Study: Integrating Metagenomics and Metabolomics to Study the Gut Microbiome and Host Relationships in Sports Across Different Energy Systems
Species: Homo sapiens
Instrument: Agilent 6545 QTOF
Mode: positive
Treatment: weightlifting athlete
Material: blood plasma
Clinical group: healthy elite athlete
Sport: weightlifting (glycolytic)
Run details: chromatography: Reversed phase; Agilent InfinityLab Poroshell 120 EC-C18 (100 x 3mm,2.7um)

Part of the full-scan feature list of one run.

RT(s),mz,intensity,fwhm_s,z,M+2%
8,72.946,3.0e3,25,-,-
18,101.940,1.2e3,8,-,-
24,98.984,1.4e3,10,-,-
25,86.937,1.2e3,7,-,-
25,381.298,1.2e3,6,-,-
32,60.995,2.8e3,3,-,-
32,230.890,2.8e3,4,-,-
33,110.071,8.1e3,3,-,-
33,959.965,6.0e3,4,-,-
35,200.041,6.0e3,4,-,-
36,492.913,7.7e3,4,-,-
37,390.991,6.7e3,3,-,-
37,269.048,4.0e3,4,-,-
37,164.930,3.3e3,6,-,-
37,175.119,2.5e3,6,-,-
38,146.118,7.3e3,4,-,-
38,279.056,5.7e3,6,-,-
38,369.009,4.6e3,4,-,-
38,389.974,4.0e3,5,-,-
38,258.110,2.3e3,4,-,-
38,704.046,2.0e3,3,-,-
38,405.947,1.7e3,5,-,-
39,316.116,7.3e3,6,-,-
39,85.028,6.5e3,4,-,-
39,682.064,6.0e3,4,-,-
39,142.087,4.0e3,5,-,-
39,485.359,3.8e3,4,-,-
39,135.044,3.3e3,4,-,-
39,126.030,3.2e3,3,-,-
39,367.991,3.2e3,5,-,-
39,130.050,3.0e3,5,-,-
39,141.040,3.0e3,3,-,-
39,996.133,2.8e3,3,-,-
39,152.009,2.4e3,3,-,-
39,229.118,2.3e3,3,-,-
39,101.058,2.0e3,8,-,-
39,115.070,2.0e3,9,-,-
39,137.045,1.6e3,7,-,-
39,107.049,1.4e3,4,-,-
40,136.076,8.0e3,4,-,-
40,116.071,6.4e3,9,1,-
40,123.044,5.8e3,5,-,-
40,134.045,5.1e3,11,-,-
40,119.049,4.4e3,5,-,-
40,990.127,4.0e3,5,1,20
40,324.001,3.7e3,7,-,-
40,698.036,2.7e3,5,1,-
40,264.988,2.6e3,7,-,-
40,203.102,2.5e3,10,-,-
40,133.101,2.3e3,11,-,-
40,147.044,2.2e3,3,-,-
40,923.218,2.1e3,5,-,-
40,248.112,1.8e3,10,-,-
40,158.045,1.7e3,6,-,-
40,60.044,1.6e3,7,-,-
40,383.965,1.5e3,6,-,-
40,972.153,1.3e3,4,-,-
40,165.055,1.3e3,5,-,-
40,608.160,1.2e3,8,-,-
41,676.053,8.4e3,6,1,11
41,968.144,6.6e3,6,1,23
41,901.237,6.5e3,7,1,11
41,104.071,6.3e3,9,-,-
41,294.134,6.1e3,9,-,-
41,88.039,5.5e3,10,-,-
41,133.092,3.9e3,6,-,-
41,915.227,3.9e3,5,1,-
41,928.194,3.6e3,7,1,-
41,142.050,2.8e3,9,-,-
41,1005.084,1.8e3,7,1,-
41,339.975,1.7e3,6,-,-
41,162.090,1.5e3,9,-,-
41,355.012,1.3e3,6,-,-
42,188.079,5.5e3,11,-,-
42,609.148,3.3e3,8,1,-
42,97.076,2.1e3,15,-,-
42,760.036,1.6e3,13,-,-
42,115.080,1.5e3,11,-,-
42,136.931,1.4e3,13,-,-
42,100.039,1.2e3,11,-,-
43,98.984,6.5e3,15,-,-
43,983.105,5.0e3,7,1,-
43,189.087,4.5e3,9,-,-
43,872.183,2.1e3,8,1,-
43,231.056,1.9e3,11,-,-
43,287.055,1.8e3,9,-,-
43,662.058,1.7e3,5,-,-
43,289.061,1.7e3,12,-,-
43,130.073,1.7e3,8,-,-
43,174.008,1.6e3,42,-,-
43,271.051,1.4e3,10,-,-
43,814.178,1.2e3,6,-,-
44,129.066,3.2e3,7,-,-
44,143.082,2.1e3,9,-,-
44,99.092,1.8e3,14,-,-
45,112.100,4.6e3,22,-,-
45,691.013,2.7e3,18,-,-
45,636.104,2.2e3,9,1,-
46,243.006,4.2e3,24,-,-
46,692.019,3.3e3,27,-,-
46,146.045,2.6e3,11,-,-
46,222.112,1.4e3,3,-,-
46,115.979,1.3e3,11,-,-
46,647.022,1.3e3,25,-,-
46,114.935,1.2e3,24,-,-
46,351.014,1.2e3,10,-,-
47,303.023,3.3e3,26,1,-
47,284.080,2.2e3,5,-,-
47,142.991,2.0e3,6,-,-
47,342.014,1.7e3,14,-,-
47,127.979,1.5e3,16,-,-
47,199.016,1.3e3,12,-,-
47,84.961,1.2e3,13,-,-
48,114.997,6.5e3,5,-,-
48,133.008,5.4e3,4,-,-
48,133.032,5.4e3,3,-,-
48,145.050,4.3e3,6,-,-
48,262.129,2.2e3,4,-,-
48,130.087,2.1e3,9,-,-
48,141.066,2.0e3,15,-,-
48,344.014,1.5e3,10,-,-
48,139.003,1.5e3,3,-,-
48,300.024,1.4e3,24,-,-
48,258.029,1.1e3,14,-,-
48,368.998,1.1e3,17,-,-
49,241.154,5.0e3,9,-,-
49,230.158,3.1e3,6,-,-
49,307.114,2.3e3,3,-,-
49,229.998,2.0e3,26,-,-
49,70.065,1.7e3,5,-,-
49,146.081,1.6e3,3,-,-
49,111.055,1.4e3,12,-,-
49,138.964,1.2e3,8,-,-
50,182.081,8.2e3,4,-,-
50,109.065,7.9e3,4,-,-
50,103.054,7.8e3,4,-,-
50,107.049,7.7e3,4,-,-
50,137.060,6.5e3,4,-,-
50,527.084,6.0e3,4,-,-
50,819.173,4.2e3,4,1,-
50,108.081,3.6e3,5,-,-
50,117.057,3.1e3,6,-,-
50,329.095,3.0e3,4,-,-
50,105.044,2.7e3,4,-,-
50,135.068,1.5e3,4,-,-
50,113.107,1.5e3,13,-,-
50,116.976,1.2e3,13,-,-
51,171.022,1.8e3,19,-,-
53,170.914,2.2e3,8,-,-
53,100.076,1.3e3,13,-,-
53,130.966,1.2e3,15,-,-
54,136.039,7.8e3,4,-,-
54,154.050,5.3e3,4,-,-
54,108.044,4.3e3,4,-,-
55,276.144,7.1e3,5,1,-
55,257.114,2.0e3,7,-,-
56,86.096,1.6e3,9,-,-
56,90.903,1.5e3,13,-,-
56,448.150,1.4e3,6,-,-
56,122.023,1.3e3,6,-,-
56,822.106,1.2e3,6,-,-
57,477.104,6.1e3,6,1,-
57,317.117,2.4e3,4,-,-
57,302.040,1.7e3,7,-,-
58,161.078,2.0e3,20,-,-
58,122.054,1.7e3,8,-,-
58,148.039,1.2e3,5,-,-
60,144.102,2.4e3,6,-,-
60,159.065,1.7e3,7,-,-
60,693.024,1.4e3,27,-,-
61,114.066,4.5e3,21,-,-
61,130.065,1.7e3,4,-,-
61,459.197,1.4e3,6,1,-
61,111.091,1.3e3,6,-,-
61,127.050,1.3e3,5,-,-
62,262.165,5.9e3,6,1,-
63,72.946,2.5e3,44,-,-
63,99.092,2.3e3,12,-,-
63,247.112,1.8e3,17,-,-
64,166.072,3.6e3,6,-,-
64,102.013,1.4e3,4,-,-
64,329.106,1.2e3,6,-,-
65,328.103,2.9e3,8,-,-
65,110.071,2.2e3,7,-,-
65,157.006,1.8e3,6,-,-
65,193.930,1.1e3,8,-,-
67,67.998,1.4e3,6,-,-
70,151.061,6.5e3,7,-,-
71,110.035,1.5e3,6,-,-
71,294.155,1.2e3,7,-,-
72,271.048,1.3e3,6,-,-
74,96.938,1.2e3,11,-,-
75,105.935,3.6e3,24,-,-
76,108.913,1.2e3,10,-,-
77,140.952,1.2e3,13,-,-
78,117.935,1.6e3,10,-,-
78,181.097,1.4e3,7,-,-
79,140.016,2.0e3,6,-,-
79,367.151,1.2e3,7,-,-
80,136.075,5.5e3,9,-,-
80,120.045,4.3e3,6,-,-
80,112.051,3.8e3,7,-,-
80,174.055,2.1e3,6,-,-
81,146.060,5.4e3,7,1,-
81,136.076,5.0e3,7,-,-
81,152.071,3.1e3,10,-,-
81,192.065,2.0e3,5,-,-
81,232.027,1.3e3,9,-,-
82,79.055,3.7e3,6,-,-
82,149.060,3.1e3,7,-,-
82,209.092,2.5e3,6,1,-
82,110.060,1.8e3,9,-,-
83,102.047,8.3e3,6,-,-
83,105.070,6.4e3,5,1,38
83,121.105,6.3e3,7,-,-
83,104.069,2.9e3,8,-,-
83,511.088,2.9e3,6,1,-
83,104.077,2.4e3,5,-,-
83,117.057,2.1e3,9,-,-
83,385.085,1.8e3,4,-,-
83,104.086,1.2e3,7,-,-
84,121.065,4.5e3,9,-,-
84,101.039,1.6e3,5,-,-
85,122.055,1.5e3,4,-,-
88,170.914,1.6e3,7,-,-
89,120.102,2.7e3,3,-,-
90,160.085,6.5e3,19,-,-
90,290.160,1.7e3,8,-,-
90,162.065,1.4e3,6,-,-
90,311.123,1.2e3,8,-,-
91,315.114,2.2e3,24,-,-
92,71.930,4.7e3,126,-,-
93,182.081,3.6e3,9,-,-
93,108.044,1.4e3,7,-,-
96,73.938,1.5e3,8,-,-
97,98.962,2.5e3,48,-,-
98,160.095,3.2e3,24,-,-
100,88.932,7.3e3,66,-,-
100,79.006,1.3e3,57,-,-
100,116.974,1.2e3,55,-,-
101,138.066,4.2e3,8,-,-
101,77.941,1.5e3,13,-,-
101,156.974,1.3e3,10,-,-
102,137.082,1.4e3,6,-,-
103,67.999,1.3e3,17,-,-
103,99.967,1.3e3,220,-,-
105,89.940,2.2e3,18,-,-
106,180.088,5.8e3,7,-,-
106,106.992,2.9e3,62,-,-
107,384.115,2.6e3,8,-,-
107,97.008,2.0e3,15,-,-
110,73.945,6.4e3,139,-,-
110,114.971,1.2e3,5,-,-
110,56.943,1.1e3,10,-,-
111,173.081,1.5e3,5,-,-
113,232.154,6.7e3,8,1,-
113,134.060,1.7e3,6,-,-
113,93.034,1.3e3,4,-,-
113,85.028,1.2e3,9,-,-
114,109.052,3.2e3,6,-,-
115,165.055,1.6e3,11,-,-
116,293.116,2.2e3,10,-,-
117,122.054,1.6e3,11,-,-
120,232.155,5.2e3,7,-,-
120,98.060,4.4e3,5,-,-
120,118.943,1.5e3,13,-,-
120,143.119,1.3e3,6,-,-
121,105.935,5.2e3,61,-,-
121,71.940,2.8e3,80,-,-
121,185.129,1.2e3,6,-,-
122,70.942,2.4e3,30,-,-
123,170.914,1.2e3,24,-,-
125,91.955,1.5e3,10,-,-
129,195.113,3.6e3,5,-,-
133,106.943,3.3e3,20,-,-
133,174.008,1.3e3,18,-,-
134,102.947,1.9e3,4,-,-
135,97.008,2.1e3,7,-,-
136,90.948,8.5e3,331,-,-
137,55.935,3.7e3,59,-,-
139,116.975,1.3e3,16,-,-
141,114.092,2.3e3,5,-,-
142,181.072,5.8e3,6,1,-
142,124.050,5.5e3,5,-,-
143,276.181,1.5e3,3,-,-
144,959.965,1.3e3,31,-,-
144,97.953,1.2e3,6,-,-
146,72.954,2.3e3,470,-,-
146,136.062,1.7e3,3,-,-
148,189.088,7.7e3,5,-,-
148,116.049,5.5e3,5,-,-
148,189.101,5.3e3,4,-,-
148,103.054,5.1e3,6,-,-
148,127.055,5.1e3,5,-,-
148,463.107,4.0e3,5,-,-
148,147.076,3.2e3,8,-,-
148,141.057,3.2e3,4,-,-
148,147.087,2.7e3,5,-,-
148,140.050,2.7e3,5,-,-
148,409.187,2.3e3,5,-,-
148,227.079,2.2e3,4,-,-
148,128.049,2.1e3,5,-,-
148,637.236,2.1e3,4,-,-
148,145.107,2.0e3,5,-,-
148,754.189,1.8e3,5,-,-
148,128.061,1.7e3,6,-,-
148,147.098,1.3e3,5,-,-
148,91.055,1.2e3,6,-,-
149,77.039,3.7e3,5,-,-
149,105.070,3.5e3,6,-,-
149,550.100,3.3e3,5,1,-
149,157.076,2.7e3,6,-,-
149,158.083,2.5e3,6,-,-
149,243.052,1.6e3,6,-,-
149,75.974,1.3e3,13,-,-
150,132.102,5.1e3,7,-,-
150,149.059,1.2e3,9,-,-
150,129.065,1.2e3,7,-,-
153,198.058,1.2e3,6,-,-
153,381.297,1.2e3,5,-,-
155,99.958,1.8e3,144,-,-
155,140.107,1.4e3,4,-,-
156,85.945,2.1e3,10,-,-
157,959.967,1.4e3,24,-,-
157,116.974,1.2e3,14,-,-
160,97.007,1.7e3,11,-,-
161,161.064,1.8e3,5,-,-
162,132.044,3.2e3,4,-,-
162,87.925,1.6e3,7,-,-
163,133.069,1.3e3,4,-,-
163,104.049,1.3e3,5,-,-
166,119.090,1.5e3,8,-,-
166,353.266,1.3e3,13,-,-
166,128.951,1.2e3,26,-,-
167,162.055,2.1e3,6,-,-
169,302.196,1.5e3,20,-,-
169,123.117,1.2e3,11,-,-
170,485.359,1.7e3,28,-,-
171,244.155,3.7e3,4,-,-
172,79.006,1.3e3,49,-,-
174,133.052,2.0e3,6,-,-
174,77.941,1.3e3,8,-,-
175,134.060,4.0e3,6,-,-
175,132.044,2.8e3,6,-,-
177,160.075,2.0e3,13,-,-
177,73.938,1.2e3,51,-,-
178,143.073,7.2e3,4,-,-
178,170.060,6.6e3,5,-,-
178,142.065,3.8e3,5,-,-
178,115.054,3.4e3,4,-,-
178,117.057,2.7e3,6,-,-
178,117.070,1.8e3,5,-,-
178,189.089,1.6e3,6,-,-
178,281.099,1.6e3,5,-,-
181,88.952,1.4e3,24,-,-
181,102.947,1.3e3,7,-,-
182,120.081,1.9e3,8,-,-
185,222.113,2.1e3,11,-,-
187,113.964,2.8e3,17,-,-
188,72.946,2.9e3,237,-,-
188,206.917,1.5e3,7,-,-
189,128.951,1.4e3,16,-,-
190,138.066,5.6e3,4,-,-
193,105.045,5.2e3,5,-,-
193,187.096,2.0e3,6,-,-
193,293.191,1.3e3,12,-,-
194,95.049,5.1e3,4,-,-
194,202.108,3.3e3,9,-,-
194,102.013,1.3e3,34,-,-
194,202.047,1.2e3,4,-,-
195,102.092,3.4e3,11,-,-
195,193.139,1.8e3,8,-,-
197,586.378,4.7e3,9,1,-
197,93.984,2.6e3,11,-,-
197,302.197,1.4e3,13,-,-
198,123.117,2.3e3,11,-,-
199,102.055,1.3e3,8,-,-
200,303.075,4.9e3,4,-,-
200,265.118,4.2e3,4,-,-
200,136.076,3.8e3,4,-,-
200,147.076,3.3e3,4,-,-
200,129.066,2.5e3,6,-,-
202,174.185,1.9e3,24,-,-
204,118.097,1.6e3,45,-,-
206,97.953,1.6e3,4,-,-
213,224.128,4.9e3,315,-,-
217,340.259,2.1e3,4,-,-
218,156.974,1.2e3,12,-,-
220,371.227,2.0e3,7,1,-
220,87.924,1.5e3,5,-,-
220,388.254,1.1e3,6,-,-
224,97.953,1.6e3,9,-,-
226,117.935,1.6e3,23,-,-
227,123.117,1.7e3,6,-,-
228,346.009,2.8e3,8,-,-
228,107.049,2.8e3,14,1,-
228,102.091,2.3e3,10,-,-
229,599.390,3.0e3,6,1,-
229,121.072,1.4e3,367,-,-
229,317.056,1.2e3,16,-,-
